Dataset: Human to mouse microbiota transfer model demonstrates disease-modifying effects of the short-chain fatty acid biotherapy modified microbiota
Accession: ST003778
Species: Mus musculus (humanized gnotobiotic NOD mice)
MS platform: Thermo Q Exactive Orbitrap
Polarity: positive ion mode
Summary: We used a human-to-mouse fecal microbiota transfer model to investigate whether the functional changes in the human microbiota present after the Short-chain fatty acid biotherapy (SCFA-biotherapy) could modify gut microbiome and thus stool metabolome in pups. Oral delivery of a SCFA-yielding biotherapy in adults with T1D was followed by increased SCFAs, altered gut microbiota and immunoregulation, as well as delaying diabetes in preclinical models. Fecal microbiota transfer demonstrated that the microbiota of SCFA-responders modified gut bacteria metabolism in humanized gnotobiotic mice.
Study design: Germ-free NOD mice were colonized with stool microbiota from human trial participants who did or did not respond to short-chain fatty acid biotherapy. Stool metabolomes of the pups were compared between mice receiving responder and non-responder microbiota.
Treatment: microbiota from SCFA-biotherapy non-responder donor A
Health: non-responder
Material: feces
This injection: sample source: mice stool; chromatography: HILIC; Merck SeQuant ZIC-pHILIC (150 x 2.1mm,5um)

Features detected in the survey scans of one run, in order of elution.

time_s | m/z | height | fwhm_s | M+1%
1219 | 324.1655 | 1.3e6 | 17 | -
1219 | 227.1504 | 1.1e6 | 26 | -
1220 | 336.1921 | 2.0e6 | 27 | -
1220 | 295.1845 | 1.5e6 | 18 | -
1220 | 331.1862 | 1.0e6 | 36 | -
1221 | 346.2091 | 1.0e6 | 14 | -
1222 | 292.1518 | 1.6e6 | 18 | -
1222 | 272.1973 | 1.0e6 | 63 | -
1223 | 418.2195 | 1.2e6 | 16 | -
1223 | 326.1705 | 1.0e6 | 11 | -
1223 | 425.2142 | 1.0e6 | 41 | -
1224 | 373.1733 | 2.5e6 | 41 | -
1224 | 322.1765 | 2.0e6 | 45 | 28
1224 | 394.1977 | 1.1e6 | 29 | -
1226 | 325.1760 | 1.7e6 | 29 | -
1226 | 445.2418 | 1.6e6 | 14 | -
1226 | 338.1463 | 1.4e6 | 28 | -
1227 | 151.6259 | 4.3e6 | 16 | -
1228 | 312.1917 | 3.2e6 | 22 | 16
1228 | 301.1760 | 1.7e6 | 33 | -
1228 | 242.1504 | 1.1e6 | 18 | -
1229 | 391.2345 | 1.4e6 | 27 | 22
1230 | 356.1820 | 2.7e6 | 24 | -
1230 | 276.1707 | 1.1e6 | 28 | -
1230 | 395.2018 | 1.1e6 | 29 | -
1230 | 344.1904 | 1.1e6 | 17 | -
1231 | 366.2022 | 1.9e6 | 27 | -
1231 | 295.1657 | 1.6e6 | 42 | -
1231 | 296.1612 | 1.3e6 | 18 | -
1231 | 149.1077 | 1.2e6 | 55 | -
1233 | 217.1552 | 1.5e6 | 12 | -
1234 | 201.1239 | 2.6e6 | 26 | -
1234 | 430.2197 | 1.2e6 | 12 | -
1234 | 402.2359 | 1.0e6 | 17 | -
1235 | 437.2036 | 4.2e6 | 13 | 34
1235 | 327.1915 | 3.8e6 | 18 | -
1235 | 384.2125 | 3.3e6 | 26 | 25
1235 | 451.2559 | 1.3e6 | 10 | 39
1235 | 294.6772 | 1.1e6 | 21 | -
1236 | 383.2288 | 2.1e6 | 11 | -
1236 | 357.2498 | 1.3e6 | 14 | 23
1236 | 576.2556 | 1.1e6 | 11 | -
1238 | 194.1181 | 2.0e6 | 206 | -
1238 | 398.2281 | 1.3e6 | 22 | -
1238 | 153.1026 | 3.3e6 | 25 | -
1238 | 293.1610 | 1.6e6 | 20 | -
1239 | 315.1552 | 5.0e6 | 24 | -
1239 | 359.1630 | 1.8e6 | 18 | -
1239 | 404.2508 | 1.1e6 | 14 | -
1240 | 251.1395 | 2.9e6 | 16 | 17
1240 | 407.2294 | 2.6e6 | 13 | -
1240 | 377.2186 | 2.5e6 | 15 | -
1241 | 367.2342 | 4.0e6 | 15 | 25
1241 | 364.1870 | 2.5e6 | 23 | -
1241 | 369.1656 | 1.0e6 | 39 | -
1242 | 298.1758 | 4.6e6 | 15 | 21
1242 | 341.2192 | 3.8e6 | 12 | -
1242 | 310.1763 | 2.6e6 | 29 | -
1242 | 243.1704 | 1.1e6 | 21 | -
1244 | 372.2127 | 3.9e6 | 25 | -
1244 | 281.1500 | 2.4e6 | 16 | -
1244 | 302.1715 | 2.1e6 | 18 | -
1244 | 333.1776 | 1.1e6 | 26 | -
1245 | 175.1446 | 5.1e6 | 13 | 10
1245 | 401.2511 | 2.9e6 | 9 | -
1245 | 324.1916 | 2.3e6 | 20 | -
1245 | 116.1072 | 2.1e6 | 17 | -
1245 | 232.0973 | 1.3e6 | 44 | -
1245 | 278.1866 | 1.1e6 | 25 | -
1245 | 381.1651 | 1.1e6 | 27 | -
1246 | 316.1612 | 2.5e6 | 24 | -
1247 | 416.2083 | 4.5e6 | 33 | -
1247 | 258.1556 | 4.3e6 | 21 | 11
1247 | 165.1027 | 2.1e6 | 40 | -
1247 | 481.2138 | 1.5e6 | 14 | -
1247 | 100.0758 | 1.2e6 | 28 | -
1247 | 361.1757 | 1.2e6 | 16 | -
1247 | 326.1711 | 1.1e6 | 12 | -
1248 | 411.2354 | 2.4e6 | 13 | 17
1248 | 250.1556 | 2.1e6 | 16 | 24
1248 | 355.1863 | 1.9e6 | 45 | -
1250 | 357.2248 | 3.2e6 | 12 | -
1250 | 287.6696 | 2.5e6 | 19 | -
1250 | 249.1450 | 1.3e6 | 11 | -
1250 | 290.1718 | 1.2e6 | 18 | -
1251 | 352.1868 | 4.0e6 | 23 | 22
1251 | 332.1695 | 2.1e6 | 22 | -
1251 | 353.1707 | 1.5e6 | 19 | -
1252 | 283.1655 | 4.2e6 | 35 | -
1252 | 117.1024 | 1.7e6 | 15 | -
1252 | 413.2511 | 1.5e6 | 13 | -
1252 | 431.2595 | 1.5e6 | 17 | -
1253 | 354.2025 | 5.2e6 | 30 | -
1253 | 200.1399 | 1.5e6 | 20 | -
1253 | 255.6558 | 1.4e6 | 15 | -
1253 | 270.1929 | 1.0e6 | 32 | -
1254 | 266.1364 | 2.5e6 | 12 | -
1254 | 293.1704 | 2.0e6 | 14 | -
1254 | 370.1974 | 2.0e6 | 33 | -
1254 | 314.1605 | 1.3e6 | 12 | -
1254 | 371.1363 | 1.3e6 | 15 | -
1254 | 350.1713 | 1.1e6 | 13 | -
1254 | 102.0915 | 1.0e6 | 23 | -
1255 | 280.1661 | 2.5e6 | 18 | -
1255 | 402.2230 | 1.7e6 | 10 | -
1255 | 301.1875 | 1.4e6 | 16 | -
1255 | 401.2414 | 1.4e6 | 10 | -
1256 | 298.1898 | 4.9e6 | 14 | 19
1256 | 399.1752 | 2.9e6 | 33 | -
1256 | 527.2359 | 1.8e6 | 11 | -
1256 | 289.1660 | 9.9e5 | 20 | -
1257 | 323.1602 | 5.1e6 | 16 | 22
1257 | 123.0918 | 4.5e6 | 29 | -
1257 | 270.1440 | 3.3e6 | 17 | -
1257 | 369.1376 | 2.0e6 | 15 | -
1257 | 342.1741 | 1.4e6 | 11 | -
1257 | 440.2034 | 1.3e6 | 16 | -
1257 | 302.1431 | 1.0e6 | 22 | -
1258 | 371.1814 | 2.7e6 | 47 | -
1258 | 266.2064 | 2.2e6 | 7 | -
1258 | 266.1060 | 2.1e6 | 5 | -
1258 | 272.1609 | 1.2e6 | 18 | -
1258 | 216.1346 | 1.0e6 | 13 | -
1259 | 266.1838 | 2.7e6 | 14 | -
1259 | 291.1574 | 1.8e6 | 20 | -
1259 | 303.1679 | 1.4e6 | 14 | -
1259 | 527.2726 | 1.1e6 | 18 | -
1260 | 362.2038 | 4.1e6 | 12 | -
1260 | 391.2151 | 1.4e6 | 16 | -
1260 | 464.2360 | 1.3e6 | 15 | -
1260 | 228.1706 | 1.2e6 | 20 | -
1260 | 327.2031 | 1.2e6 | 6 | -
1260 | 336.1733 | 1.1e6 | 20 | -
1261 | 444.2339 | 1.5e6 | 10 | -
1261 | 442.2188 | 1.0e6 | 21 | -
1262 | 341.1710 | 5.1e6 | 18 | -
1262 | 415.2061 | 5.0e6 | 27 | -
1262 | 150.1128 | 4.7e6 | 20 | -
1262 | 373.1973 | 4.5e6 | 14 | -
1262 | 262.1554 | 4.0e6 | 21 | -
1262 | 139.0182 | 4.0e6 | 400 | -
1262 | 384.2259 | 3.7e6 | 20 | 18
1262 | 471.2195 | 3.6e6 | 18 | 28
1262 | 429.2462 | 2.1e6 | 24 | 28
1262 | 405.1870 | 1.7e6 | 47 | -
1262 | 455.2435 | 1.5e6 | 10 | -
1262 | 265.1188 | 1.5e6 | 29 | -
1262 | 137.6102 | 1.2e6 | 11 | -
1262 | 244.1544 | 1.2e6 | 13 | -
1262 | 475.3262 | 1.1e6 | 32 | -
1262 | 432.2342 | 1.0e6 | 9 | -
1263 | 309.1662 | 2.2e6 | 19 | -
1263 | 403.2075 | 1.1e6 | 23 | -
1264 | 224.1401 | 1.2e6 | 15 | -
1264 | 263.1392 | 1.1e6 | 38 | -
1265 | 209.1290 | 4.4e6 | 22 | 15
1265 | 288.1641 | 3.0e6 | 18 | -
1266 | 297.1449 | 3.2e6 | 29 | 17
1266 | 224.1292 | 2.6e6 | 77 | 20
1268 | 325.1884 | 2.3e6 | 17 | 18
1268 | 435.1983 | 1.3e6 | 13 | -
1269 | 327.1554 | 3.9e6 | 33 | -
1269 | 130.0865 | 2.1e6 | 15 | -
1269 | 166.1078 | 1.9e6 | 23 | -
1269 | 213.1453 | 1.0e6 | 16 | -
1269 | 218.1392 | 1.0e6 | 37 | -
1270 | 147.1132 | 1.9e6 | 21 | -
1270 | 377.2029 | 1.2e6 | 11 | -
1270 | 286.6617 | 1.1e6 | 19 | -
1270 | 213.1581 | 9.9e5 | 12 | -
1270 | 340.1874 | 3.5e6 | 14 | 21
1270 | 387.1763 | 1.8e6 | 41 | -
1270 | 244.1656 | 1.7e6 | 13 | -
1270 | 134.1178 | 1.4e6 | 21 | -
1270 | 384.1942 | 1.1e6 | 15 | -
1271 | 106.0864 | 2.6e6 | 24 | -
1271 | 204.1348 | 9.9e5 | 22 | -
1272 | 366.1857 | 3.9e6 | 20 | -
1272 | 324.1563 | 2.0e6 | 13 | -
1273 | 383.1939 | 4.7e6 | 18 | -
1273 | 374.1928 | 3.8e6 | 13 | -
1273 | 425.1915 | 3.5e6 | 19 | -
1273 | 368.1816 | 3.3e6 | 16 | 24
1273 | 375.1753 | 2.9e6 | 45 | -
1273 | 386.1921 | 2.4e6 | 17 | 16
1273 | 279.1548 | 2.2e6 | 25 | -
1273 | 338.1715 | 1.3e6 | 22 | -
1274 | 136.0971 | 3.1e6 | 29 | -
1274 | 317.0978 | 2.5e6 | 13 | -
1275 | 239.1194 | 1.5e6 | 15 | -
1275 | 275.1509 | 1.5e6 | 19 | -
1276 | 398.1924 | 5.2e6 | 31 | -
1276 | 296.1608 | 2.5e6 | 16 | 16
1277 | 347.1943 | 4.5e6 | 20 | 20
1277 | 480.2303 | 1.0e6 | 16 | -
1279 | 437.2250 | 3.3e6 | 21 | 21
1279 | 315.1746 | 2.4e6 | 11 | -
1279 | 404.2028 | 1.8e6 | 10 | -
1280 | 252.1345 | 2.2e6 | 14 | -
1280 | 141.1138 | 1.4e6 | 109 | -
